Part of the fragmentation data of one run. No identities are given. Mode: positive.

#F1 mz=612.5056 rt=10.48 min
strong (>30%): 196.1177 214.1348
medium (5-30%): 168.1443 186.0879 197.1418 215.0642 399.2097 400.2572 427.2518 445.1849 499.2431 500.2014 584.2984 585.3462

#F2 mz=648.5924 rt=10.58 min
strong (>30%): 336.1475 435.2113 535.2243 536.2578 549.2586
medium (5-30%): 218.1378 322.1643 323.1240 337.1655 354.1524 436.1935 449.1963 463.1816 464.2662 537.2264 550.2225
weak (<5%): 551.3109

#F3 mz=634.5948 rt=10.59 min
strong (>30%): 336.1847 521.2291 626.2982
medium (5-30%): 218.1346 308.1457 309.2486 421.1947 522.1731 549.2918 550.3137 627.2516 628.2809
weak (<5%): 422.2466

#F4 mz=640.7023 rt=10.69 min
strong (>30%): 196.1411 214.1099 527.2255
medium (5-30%): 197.1381 215.1335 427.2468 528.2450 612.2984
weak (<5%): 186.0426 428.2477

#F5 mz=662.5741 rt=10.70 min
strong (>30%): 336.1644 549.2631
medium (5-30%): 218.1180 337.1672 354.1855 449.2487 450.2200 550.2557
weak (<5%): 236.1288 551.2091

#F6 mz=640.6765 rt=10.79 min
strong (>30%): 196.1190 214.1242 427.2243 527.2669
medium (5-30%): 186.1343 197.1177 314.1718 428.2315 445.1106 528.2650 612.2993
weak (<5%): 215.0999 613.2867

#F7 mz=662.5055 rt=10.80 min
strong (>30%): 336.1685 549.2756 550.2406
medium (5-30%): 218.1458 337.1472 354.1532 449.2452 450.2111 551.2487 643.3782

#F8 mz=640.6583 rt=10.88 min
strong (>30%): 196.1335 214.0954 527.2445
medium (5-30%): 197.1303 215.1330 427.2480 428.2686 528.2208 612.2446 613.3165
weak (<5%): 186.1246 314.1259

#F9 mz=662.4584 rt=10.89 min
strong (>30%): 336.1609 549.2546 550.2155
medium (5-30%): 218.1012 337.1523 354.2145 449.2578 450.2714 551.2288 644.3495
weak (<5%): 355.1942

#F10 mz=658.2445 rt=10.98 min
strong (>30%): 640.3268 641.2865
medium (5-30%): 642.3293

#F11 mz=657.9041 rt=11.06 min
strong (>30%): 640.3245 641.2587
medium (5-30%): 642.2498

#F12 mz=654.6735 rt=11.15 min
strong (>30%): 196.1452 210.1448 214.1119 441.2291 541.2899
medium (5-30%): 197.0814 211.1536 215.1483 228.1476 314.1354 427.2594 527.2663 528.2810 542.2332 626.2662 627.3257
weak (<5%): 186.1805 428.2364 445.2951

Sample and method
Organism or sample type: Fungi
Instrument: amaZon X
Preparation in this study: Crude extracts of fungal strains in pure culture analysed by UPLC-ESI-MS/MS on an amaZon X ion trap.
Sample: method: UPLC-ESI-MS/MS, amaZon X; material: crude extract of pure fungal culture; setting: root endosphere isolate
Study: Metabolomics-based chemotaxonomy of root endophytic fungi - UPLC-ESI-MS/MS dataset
